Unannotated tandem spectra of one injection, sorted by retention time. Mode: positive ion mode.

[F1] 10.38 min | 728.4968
	109.095 = 164
	135.107 = 101
	149.121 = 86
	154.996 = 63
	184.059 = 492
	233.213 = 58
	245.202 = 66
	263.214 = 65
	265.241 = 90
	294.297 = 104
	306.267 = 70
	307.272 = 169
	308.274 = 80
	335.228 = 98
	337.245 = 999
	338.246 = 112
	339.260 = 626
	340.266 = 86
	363.262 = 60
	365.276 = 84
	392.259 = 187
	587.487 = 94

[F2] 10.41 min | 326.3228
	102.087 = 39
	103.090 = 46
	109.100 = 41
	116.103 = 87
	122.058 = 45
	139.107 = 40
	144.131 = 46
	149.125 = 38
	158.149 = 40
	163.048 = 41
	187.101 = 38
	194.858 = 38
	236.885 = 39
	256.250 = 429
	256.290 = 63
	257.255 = 113
	261.873 = 41
	285.270 = 53
	286.005 = 55
	286.272 = 45
	316.750 = 46
	326.323 = 999

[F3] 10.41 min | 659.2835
	144.035 = 40
	155.171 = 46
	168.058 = 87
	172.130 = 52
	181.111 = 47
	184.064 = 117
	185.072 = 44
	204.076 = 133
	243.946 = 55
	248.124 = 47
	252.252 = 40
	327.213 = 41
	330.231 = 49
	330.400 = 50
	361.171 = 48
	379.272 = 45
	484.734 = 45
	544.374 = 41
	638.112 = 40
	644.192 = 40
	657.427 = 40
	659.283 = 999

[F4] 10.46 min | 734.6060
	125.008 = 36
	184.083 = 999
	185.087 = 31
	186.087 = 30
	252.284 = 37
	264.280 = 75
	265.268 = 39
	282.294 = 181
	283.297 = 39
	300.305 = 63
	335.273 = 36
	339.303 = 34
	518.516 = 45
	536.529 = 43
	537.530 = 50
	554.539 = 260
	555.539 = 122
	572.549 = 136
	573.558 = 47
	591.562 = 52
	592.566 = 32
	734.603 = 35

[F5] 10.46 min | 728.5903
	95.091 = 67
	97.105 = 67
	121.107 = 80
	135.125 = 129
	137.143 = 71
	155.019 = 74
	184.082 = 262
	191.192 = 70
	245.240 = 69
	265.262 = 71
	307.314 = 157
	308.314 = 80
	335.270 = 89
	337.290 = 999
	338.294 = 328
	339.305 = 694
	340.311 = 108
	363.304 = 74
	391.292 = 68
	392.310 = 169
	587.572 = 97
	591.555 = 70

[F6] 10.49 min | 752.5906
	105.076 = 40
	125.009 = 32
	129.060 = 54
	135.128 = 46
	146.989 = 36
	147.126 = 41
	184.084 = 999
	185.086 = 163
	186.089 = 54
	203.188 = 29
	269.244 = 40
	294.332 = 51
	307.317 = 44
	361.292 = 321
	362.293 = 94
	363.302 = 48
	392.310 = 130
	393.313 = 48
	611.569 = 31
	614.590 = 31
	697.513 = 39
	750.636 = 28

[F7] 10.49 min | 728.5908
	107.090 = 96
	109.108 = 180
	111.089 = 112
	133.108 = 107
	135.126 = 105
	184.083 = 417
	263.249 = 143
	265.262 = 91
	294.326 = 141
	307.315 = 158
	308.310 = 89
	337.290 = 999
	338.295 = 317
	339.306 = 988
	340.310 = 367
	390.298 = 118
	392.311 = 370
	393.309 = 152
	587.561 = 109
	588.564 = 127
	590.573 = 93
	591.569 = 127

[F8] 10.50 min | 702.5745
	95.090 = 55
	121.109 = 62
	149.137 = 49
	155.022 = 64
	184.083 = 667
	185.088 = 61
	239.247 = 54
	265.268 = 48
	267.296 = 50
	279.285 = 111
	305.296 = 62
	313.290 = 230
	339.304 = 999
	340.310 = 163
	364.278 = 192
	365.283 = 76
	390.293 = 55
	393.199 = 85
	438.313 = 52
	439.156 = 102
	563.557 = 116
	564.569 = 63

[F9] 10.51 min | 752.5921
	97.070 = 33
	105.077 = 31
	109.108 = 40
	119.092 = 41
	123.123 = 36
	125.008 = 39
	131.092 = 38
	147.124 = 43
	161.143 = 30
	184.082 = 999
	185.085 = 200
	186.087 = 46
	190.140 = 30
	203.189 = 52
	294.329 = 79
	307.312 = 76
	361.291 = 373
	362.296 = 71
	363.301 = 46
	365.316 = 32
	392.311 = 124
	613.581 = 41

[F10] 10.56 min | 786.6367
	125.007 = 44
	184.085 = 999
	185.086 = 121
	786.635 = 117

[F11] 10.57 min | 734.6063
	184.083 = 778
	252.281 = 111
	264.281 = 300
	265.266 = 145
	266.266 = 48
	270.293 = 49
	272.270 = 117
	282.292 = 722
	283.295 = 136
	300.302 = 372
	301.305 = 106
	318.314 = 104
	339.303 = 57
	536.523 = 199
	537.529 = 99
	554.538 = 999
	555.541 = 474
	556.544 = 81
	572.548 = 454
	573.551 = 164
	574.553 = 67
	734.601 = 52

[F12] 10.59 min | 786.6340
	125.007 = 46
	184.084 = 999
	185.086 = 121
	786.632 = 112

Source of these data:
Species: Homo sapiens
Acquired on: maXis
Preparation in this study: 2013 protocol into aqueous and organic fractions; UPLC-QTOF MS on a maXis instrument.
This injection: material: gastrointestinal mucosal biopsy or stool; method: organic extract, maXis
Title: Human dataset
